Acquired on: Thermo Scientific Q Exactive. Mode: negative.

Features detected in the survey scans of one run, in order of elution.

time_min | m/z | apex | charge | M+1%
4.03 | 299.260 | 3.4e5 | - | -
4.03 | 311.223 | 3.2e5 | - | -
4.03 | 153.056 | 2.8e5 | - | -
4.03 | 193.051 | 2.5e5 | - | -
4.03 | 155.108 | 2.5e5 | - | -
4.03 | 555.274 | 2.4e5 | - | -
4.03 | 281.104 | 2.3e5 | - | -
4.03 | 173.118 | 2.2e5 | - | -
4.03 | 291.065 | 2.2e5 | - | -
4.03 | 333.092 | 2.1e5 | - | -
4.03 | 295.059 | 2.1e5 | - | -
4.03 | 113.025 | 2.1e5 | - | -
4.03 | 211.061 | 2.0e5 | - | -
4.03 | 125.097 | 2.0e5 | - | -
4.03 | 355.140 | 1.9e5 | - | -
4.03 | 297.208 | 1.9e5 | - | -
4.03 | 281.176 | 1.8e5 | - | -
4.03 | 253.145 | 1.4e6 | 1 | 15
4.03 | 227.093 | 1.4e6 | 1 | 12
4.03 | 145.087 | 1.3e6 | - | -
4.03 | 293.176 | 1.1e6 | - | -
4.03 | 241.073 | 1.1e6 | - | -
4.03 | 211.134 | 8.3e5 | - | -
4.03 | 301.130 | 8.3e5 | - | -
4.03 | 311.127 | 8.0e5 | - | -
4.03 | 287.114 | 8.0e5 | - | -
4.03 | 289.130 | 7.7e5 | - | -
4.03 | 285.171 | 7.6e5 | - | -
4.03 | 315.146 | 7.1e5 | - | -
4.03 | 283.119 | 6.4e5 | - | -
4.03 | 283.192 | 6.4e5 | - | -
4.03 | 359.172 | 6.2e5 | - | -
4.03 | 269.140 | 5.8e5 | - | -
4.03 | 243.160 | 5.6e5 | - | -
4.03 | 512.269 | 5.5e5 | 1 | 44
4.03 | 287.150 | 5.2e5 | - | -
4.03 | 329.161 | 5.0e5 | - | -
4.03 | 159.103 | 5.0e5 | - | -
4.03 | 141.056 | 4.7e5 | - | -
4.03 | 341.161 | 4.5e5 | - | -
4.03 | 345.156 | 4.5e5 | - | -
4.03 | 325.203 | 4.3e5 | - | -
4.03 | 253.085 | 4.2e5 | - | -
4.03 | 381.133 | 4.0e5 | - | -
4.03 | 357.156 | 3.9e5 | - | -
4.03 | 253.108 | 3.8e5 | - | -
4.03 | 325.167 | 3.8e5 | - | -
4.03 | 331.140 | 3.6e5 | - | -
4.03 | 217.072 | 3.4e5 | - | -
4.03 | 225.114 | 3.4e5 | - | -
4.03 | 331.177 | 3.4e5 | - | -
4.03 | 303.109 | 3.2e5 | - | -
4.03 | 329.198 | 3.0e5 | - | -
4.03 | 365.137 | 3.0e5 | - | -
4.03 | 301.202 | 2.9e5 | - | -
4.03 | 315.109 | 2.9e5 | - | -
4.03 | 341.234 | 2.8e5 | - | -
4.03 | 277.109 | 2.7e5 | - | -
4.03 | 289.093 | 2.7e5 | - | -
4.03 | 371.172 | 2.6e5 | - | -
4.03 | 367.153 | 2.5e5 | - | -
4.03 | 399.203 | 2.5e5 | - | -
4.03 | 329.125 | 2.4e5 | - | -
4.03 | 291.101 | 2.3e5 | - | -
4.03 | 295.156 | 2.3e5 | - | -
4.03 | 111.045 | 2.2e5 | - | -
4.03 | 311.114 | 2.2e5 | - | -
4.03 | 309.075 | 2.1e5 | - | -
4.03 | 333.193 | 2.1e5 | - | -
4.03 | 295.077 | 2.1e5 | - | -
4.03 | 339.182 | 2.0e5 | - | -
4.03 | 387.167 | 2.0e5 | - | -
4.03 | 399.239 | 2.0e5 | - | -
4.03 | 439.175 | 1.9e5 | - | -
4.03 | 265.049 | 1.9e5 | - | -
4.03 | 261.134 | 1.8e5 | - | -
4.03 | 309.172 | 1.8e5 | - | -
4.03 | 417.214 | 1.7e5 | - | -
4.03 | 347.172 | 1.7e5 | - | -
4.03 | 373.152 | 1.7e5 | - | -
4.04 | 762.509 | 1.4e6 | 1 | 48
4.04 | 864.576 | 1.4e6 | 1 | 54
4.04 | 265.075 | 1.3e6 | - | -
4.04 | 283.156 | 1.2e6 | 1 | 18
4.04 | 299.150 | 1.1e6 | 1 | 16
4.04 | 197.082 | 1.1e6 | - | -
4.04 | 239.129 | 1.0e6 | - | -
4.04 | 335.163 | 1.0e6 | 1 | 16
4.04 | 241.108 | 9.6e5 | - | -
4.04 | 229.145 | 9.4e5 | - | -
4.04 | 269.176 | 9.1e5 | 1 | 21
4.04 | 285.135 | 8.7e5 | - | -
4.04 | 255.124 | 8.5e5 | - | -
4.04 | 766.541 | 8.3e5 | 1 | 44
4.04 | 249.127 | 8.3e5 | - | -
4.04 | 738.509 | 7.8e5 | 1 | 55
4.04 | 269.104 | 7.8e5 | - | -
4.04 | 277.122 | 7.7e5 | - | -
4.04 | 187.061 | 7.6e5 | - | -
4.04 | 271.155 | 7.5e5 | - | -
4.04 | 185.046 | 7.3e5 | - | -
4.04 | 297.171 | 7.1e5 | - | -
4.04 | 343.177 | 6.9e5 | - | -
4.04 | 273.098 | 6.6e5 | - | -
4.04 | 507.273 | 6.5e5 | 1 | 28
4.04 | 153.092 | 6.3e5 | - | -
4.04 | 297.135 | 6.3e5 | - | -
4.04 | 239.093 | 6.0e5 | - | -
4.04 | 325.106 | 5.8e5 | - | -
4.04 | 341.197 | 5.5e5 | - | -
4.04 | 309.112 | 5.5e5 | - | -
4.04 | 287.187 | 5.5e5 | - | -
4.04 | 295.096 | 5.4e5 | - | -
4.04 | 275.150 | 5.3e5 | - | -
4.04 | 199.061 | 5.2e5 | - | -
4.04 | 275.114 | 5.0e5 | - | -
4.04 | 357.229 | 4.6e5 | - | -
4.04 | 319.132 | 4.5e5 | - | -
4.04 | 351.122 | 4.4e5 | - | -
4.04 | 327.146 | 4.3e5 | - | -
4.04 | 868.563 | 4.2e5 | 1 | 59
4.04 | 357.193 | 4.2e5 | - | -
4.04 | 395.148 | 4.1e5 | - | -
4.04 | 311.151 | 4.0e5 | - | -
4.04 | 327.182 | 3.9e5 | - | -
4.04 | 343.213 | 3.9e5 | - | -
4.04 | 892.608 | 3.9e5 | 1 | 55
4.04 | 171.066 | 3.8e5 | - | -
4.04 | 289.122 | 3.8e5 | - | -
4.04 | 267.065 | 3.8e5 | - | -
4.04 | 281.140 | 3.8e5 | - | -
4.04 | 349.179 | 3.6e5 | - | -
4.04 | 339.086 | 3.6e5 | - | -
4.04 | 131.071 | 3.6e5 | - | -
4.04 | 225.077 | 3.5e5 | - | -
4.04 | 299.127 | 3.5e5 | - | -
4.04 | 321.148 | 3.5e5 | - | -
4.04 | 355.213 | 3.3e5 | - | -
4.04 | 373.188 | 3.3e5 | - | -
4.04 | 301.166 | 3.3e5 | - | -
4.04 | 211.098 | 3.3e5 | - | -
4.04 | 209.155 | 3.2e5 | - | -
4.04 | 371.208 | 3.2e5 | - | -
4.04 | 203.056 | 3.2e5 | - | -
4.04 | 790.542 | 3.2e5 | 1 | 56
4.04 | 327.218 | 3.1e5 | - | -
4.04 | 311.187 | 3.1e5 | - | -
4.04 | 343.141 | 3.0e5 | - | -
4.04 | 127.077 | 3.0e5 | - | -
4.04 | 349.142 | 3.0e5 | - | -
4.04 | 313.239 | 2.9e5 | - | -
4.04 | 333.148 | 2.7e5 | - | -
4.04 | 385.296 | 2.6e5 | - | -
4.04 | 385.189 | 2.6e5 | - | -
4.04 | 339.146 | 2.6e5 | - | -
4.04 | 317.161 | 2.5e5 | - | -
4.04 | 367.117 | 2.5e5 | - | -
4.04 | 245.140 | 2.4e5 | - | -
4.04 | 369.193 | 2.4e5 | - | -
4.04 | 337.123 | 2.4e5 | - | -
4.04 | 319.096 | 2.3e5 | - | -
4.04 | 303.146 | 2.3e5 | - | -
4.04 | 251.124 | 2.3e5 | - | -
4.04 | 323.164 | 2.3e5 | - | -
4.04 | 325.131 | 2.2e5 | - | -
4.04 | 401.219 | 2.2e5 | - | -
4.04 | 305.080 | 2.2e5 | - | -
4.04 | 159.030 | 2.2e5 | - | -
4.04 | 351.158 | 2.2e5 | - | -
4.04 | 315.254 | 2.2e5 | - | -
4.04 | 305.153 | 2.2e5 | - | -
4.04 | 401.183 | 2.2e5 | - | -
4.04 | 275.106 | 2.1e5 | - | -
4.04 | 319.169 | 2.1e5 | - | -
4.04 | 231.124 | 2.1e5 | - | -
4.04 | 349.106 | 2.0e5 | - | -
4.04 | 323.127 | 2.0e5 | - | -
4.04 | 361.142 | 2.0e5 | - | -
4.04 | 225.150 | 2.0e5 | - | -
4.04 | 383.148 | 2.0e5 | - | -
4.04 | 349.216 | 2.0e5 | - | -
4.04 | 393.133 | 1.9e5 | - | -
4.04 | 415.198 | 1.9e5 | - | -
4.04 | 357.169 | 1.9e5 | - | -
4.04 | 385.224 | 1.9e5 | - | -
4.04 | 195.103 | 1.8e5 | - | -
4.04 | 429.214 | 1.8e5 | - | -
4.04 | 363.122 | 1.8e5 | - | -
4.04 | 381.150 | 1.8e5 | - | -
4.04 | 391.153 | 1.8e5 | - | -
4.04 | 403.199 | 1.8e5 | - | -
4.04 | 335.091 | 1.8e5 | - | -
4.04 | 363.158 | 1.8e5 | - | -
4.04 | 413.220 | 1.7e5 | - | -
4.04 | 441.359 | 1.7e5 | - | -
4.04 | 347.127 | 1.7e5 | - | -
4.04 | 868.608 | 1.3e6 | 1 | 53
4.04 | 245.103 | 1.2e6 | 1 | 11
4.04 | 369.301 | 1.0e6 | 1 | 25
4.04 | 185.082 | 8.7e5 | - | -
4.04 | 335.127 | 7.5e5 | - | -
4.04 | 279.101 | 7.2e5 | - | -
4.04 | 313.203 | 7.2e5 | - | -
4.04 | 233.103 | 7.1e5 | - | -
4.04 | 201.113 | 7.1e5 | - | -
4.04 | 313.166 | 6.8e5 | - | -
4.04 | 379.153 | 6.8e5 | - | -
4.04 | 202.091 | 6.4e5 | - | -
4.04 | 315.182 | 5.9e5 | - | -
4.04 | 307.096 | 5.5e5 | - | -
4.04 | 271.192 | 5.3e5 | - | -
4.04 | 293.117 | 5.1e5 | - | -
4.04 | 125.061 | 4.8e5 | - | -
4.04 | 169.051 | 4.8e5 | - | -
4.04 | 383.317 | 4.7e5 | - | -
4.04 | 337.107 | 4.6e5 | - | -
4.04 | 173.082 | 4.5e5 | - | -
4.04 | 291.137 | 4.2e5 | - | -
4.04 | 169.087 | 4.1e5 | - | -
4.04 | 265.085 | 4.0e5 | - | -
4.04 | 313.131 | 4.0e5 | - | -
4.04 | 411.348 | 4.0e5 | - | -
4.04 | 369.169 | 4.0e5 | - | -
4.04 | 321.112 | 3.8e5 | - | -
4.04 | 317.125 | 3.7e5 | - | -
4.04 | 307.132 | 3.6e5 | - | -
4.04 | 281.080 | 3.5e5 | - | -
4.04 | 355.177 | 3.4e5 | - | -
4.04 | 285.207 | 3.3e5 | - | -
4.04 | 155.072 | 3.2e5 | - | -
4.04 | 267.124 | 3.2e5 | - | -
4.04 | 197.118 | 2.8e5 | - | -
4.04 | 183.103 | 2.7e5 | - | -
4.04 | 409.164 | 2.7e5 | - | -
4.04 | 379.189 | 2.5e5 | - | -
4.04 | 377.173 | 2.5e5 | - | -
4.04 | 263.142 | 2.5e5 | - | -
4.04 | 393.169 | 2.5e5 | - | -
4.04 | 267.101 | 2.3e5 | - | -
4.04 | 279.118 | 2.2e5 | - | -
4.04 | 175.061 | 2.1e5 | - | -
4.04 | 111.082 | 2.0e5 | - | -
4.04 | 141.092 | 2.0e5 | - | -
4.04 | 864.532 | 2.0e5 | - | -
4.04 | 139.077 | 2.0e5 | - | -
4.04 | 353.137 | 1.9e5 | - | -
4.04 | 387.205 | 1.9e5 | - | -
4.04 | 399.312 | 1.9e5 | - | -
4.04 | 407.148 | 1.8e5 | - | -
4.04 | 267.088 | 1.8e5 | - | -
4.04 | 391.189 | 1.8e5 | - | -
4.04 | 407.184 | 1.7e5 | - | -
4.04 | 289.166 | 1.7e5 | - | -
4.05 | 185.118 | 1.3e6 | - | -
4.05 | 227.129 | 1.1e6 | 1 | 16
4.05 | 143.071 | 8.2e5 | - | -
4.05 | 293.080 | 6.7e5 | - | -
4.05 | 241.031 | 5.8e5 | - | -
4.05 | 211.038 | 2.4e5 | - | -
4.05 | 393.205 | 2.0e5 | - | -
4.05 | 281.097 | 1.9e5 | - | -
4.05 | 201.077 | 5.4e5 | - | -
4.05 | 251.070 | 3.8e5 | - | -
4.05 | 226.122 | 2.8e5 | - | -
4.05 | 377.137 | 2.5e5 | - | -
4.05 | 325.143 | 2.2e5 | - | -
4.06 | 115.077 | 6.8e5 | - | -
4.06 | 334.252 | 5.1e5 | - | -
4.06 | 136.077 | 3.7e5 | - | -
4.06 | 183.066 | 3.6e5 | - | -
4.06 | 327.255 | 2.8e5 | - | -
4.06 | 83.050 | 2.4e5 | - | -
4.06 | 261.098 | 1.9e5 | - | -
4.06 | 333.112 | 6.7e5 | 1 | 24
4.06 | 101.061 | 6.1e5 | - | -
4.06 | 101.024 | 4.9e5 | - | -
4.06 | 203.093 | 4.0e5 | - | -
4.06 | 287.223 | 1.9e5 | - | -
4.07 | 127.040 | 1.3e6 | - | -
4.07 | 171.103 | 1.2e6 | 1 | 12
4.07 | 816.577 | 8.5e5 | - | -
4.07 | 199.098 | 4.7e5 | - | -
4.07 | 269.080 | 3.5e5 | - | -
4.07 | 143.035 | 2.5e5 | - | -
4.07 | 844.608 | 2.2e5 | - | -
4.09 | 159.067 | 6.6e5 | - | -
4.09 | 792.533 | 1.4e6 | 1 | 45
4.09 | 313.100 | 4.8e5 | - | -
4.09 | 817.580 | 4.3e5 | 1 | 37
4.09 | 145.014 | 4.2e5 | - | -
4.09 | 820.568 | 3.0e5 | 1 | 52
4.09 | 315.097 | 1.9e5 | - | -
4.10 | 71.014 | 1.1e6 | - | -
4.10 | 106.041 | 2.3e5 | - | -
4.10 | 117.056 | 2.1e5 | - | -
4.11 | 181.062 | 2.0e5 | - | -
4.11 | 121.041 | 1.8e5 | - | -
4.12 | 123.902 | 1.8e5 | - | -
4.12 | 135.895 | 2.2e5 | - | -
4.12 | 426.186 | 2.0e5 | - | -
4.13 | 136.892 | 5.2e5 | - | -
4.15 | 159.066 | 2.0e5 | - | -
4.22 | 118.001 | 1.8e5 | - | -
4.22 | 106.041 | 4.0e5 | - | -
4.25 | 208.935 | 2.4e5 | - | -
4.26 | 224.008 | 1.9e5 | - | -
4.35 | 141.017 | 1.2e6 | 1 | 6
4.41 | 179.038 | 2.4e5 | - | -
4.45 | 119.017 | 2.0e5 | - | -
4.68 | 106.041 | 3.6e5 | - | -
4.78 | 106.041 | 3.1e5 | - | -
4.84 | 106.041 | 5.4e5 | - | -
4.87 | 297.153 | 1.7e5 | - | -
4.95 | 330.919 | 3.0e5 | - | -
5.32 | 127.017 | 1.9e5 | - | -
5.37 | 106.041 | 1.8e5 | - | -
5.44 | 106.041 | 2.1e5 | - | -
5.61 | 514.285 | 3.0e5 | 1 | 36
5.63 | 885.551 | 4.7e5 | - | -
5.66 | 886.554 | 2.6e5 | - | -
5.74 | 198.954 | 3.9e5 | - | -
6.13 | 596.496 | 1.8e5 | - | -
6.14 | 543.493 | 2.5e5 | - | -
6.16 | 127.017 | 2.4e5 | - | -
6.25 | 766.005 | 1.9e5 | - | -
6.26 | 767.336 | 2.2e5 | - | -
6.26 | 786.335 | 1.8e5 | - | -
6.29 | 836.010 | 4.8e5 | - | -
6.31 | 409.321 | 2.7e5 | - | -
6.31 | 359.979 | 2.1e5 | - | -
6.33 | 588.661 | 2.0e5 | - | -
6.34 | 127.017 | 2.8e5 | - | -
6.36 | 445.988 | 4.4e5 | - | -
6.36 | 569.995 | 1.8e5 | - | -
6.36 | 658.001 | 1.7e5 | - | -
6.37 | 544.491 | 2.0e5 | - | -
6.37 | 518.989 | 2.0e5 | - | -
6.37 | 515.327 | 3.0e5 | - | -
6.37 | 326.488 | 2.3e5 | - | -
6.39 | 501.654 | 2.1e5 | - | -
6.43 | 127.017 | 2.8e5 | - | -
6.43 | 692.671 | 2.5e5 | - | -
6.44 | 587.995 | 2.1e5 | - | -
6.45 | 697.331 | 2.6e5 | - | -
6.48 | 785.004 | 3.5e5 | - | -
6.48 | 383.485 | 8.0e5 | - | -
6.48 | 692.005 | 2.1e5 | - | -
6.48 | 640.333 | 2.0e5 | - | -
6.49 | 426.988 | 4.0e5 | - | -
6.49 | 426.323 | 3.5e5 | - | -
6.49 | 597.495 | 2.1e5 | - | -
6.49 | 463.655 | 2.8e5 | - | -
6.50 | 568.996 | 2.1e5 | - | -
6.50 | 439.484 | 2.0e5 | - | -
6.51 | 783.007 | 3.3e5 | - | -
6.52 | 458.996 | 2.2e5 | - | -
6.52 | 515.993 | 7.6e5 | - | -
6.52 | 695.334 | 4.8e5 | - | -
6.52 | 696.665 | 3.6e5 | - | -
6.52 | 802.006 | 2.7e5 | - | -
6.53 | 70.965 | 1.8e5 | - | -
6.54 | 408.988 | 7.1e5 | - | -
6.54 | 444.656 | 4.1e5 | - | -
6.54 | 425.657 | 2.2e5 | - | -
6.55 | 838.007 | 5.8e5 | - | -
6.55 | 516.991 | 3.6e5 | - | -
6.55 | 276.480 | 3.5e5 | - | -
6.55 | 304.979 | 2.2e5 | - | -
6.55 | 552.660 | 4.0e5 | - | -
6.55 | 659.332 | 2.5e5 | - | -
6.55 | 658.667 | 2.5e5 | - | -
6.55 | 496.328 | 2.0e5 | - | -
6.56 | 551.328 | 3.2e5 | - | -
6.58 | 496.994 | 4.3e5 | - | -
6.58 | 800.674 | 2.2e5 | - | -
6.59 | 409.987 | 1.4e6 | 1 | 44
6.59 | 382.487 | 8.9e5 | - | -
6.59 | 446.653 | 3.2e5 | - | -
6.59 | 487.494 | 3.1e5 | - | -
6.59 | 801.340 | 2.7e5 | - | -
6.59 | 550.663 | 2.7e5 | - | -
6.59 | 447.319 | 2.6e5 | - | -
6.59 | 410.652 | 2.4e5 | - | -
6.59 | 782.341 | 2.3e5 | - | -
6.59 | 518.656 | 2.0e5 | - | -
6.59 | 781.675 | 1.9e5 | - | -
6.60 | 459.994 | 1.9e5 | - | -
6.60 | 839.338 | 3.0e5 | - | -
6.60 | 406.991 | 2.1e5 | - | -
6.61 | 730.003 | 2.1e5 | - | -
6.61 | 642.996 | 2.0e5 | - | -
6.61 | 838.505 | 1.8e5 | - | -
6.61 | 800.009 | 1.7e5 | - | -
6.62 | 445.322 | 4.5e5 | - | -
6.62 | 519.987 | 2.5e5 | - | -
6.62 | 694.668 | 5.1e5 | - | -
6.62 | 252.974 | 4.0e5 | - | -
6.62 | 385.482 | 3.2e5 | - | -
6.62 | 554.657 | 1.9e5 | - | -
6.63 | 463.988 | 8.1e5 | - | -
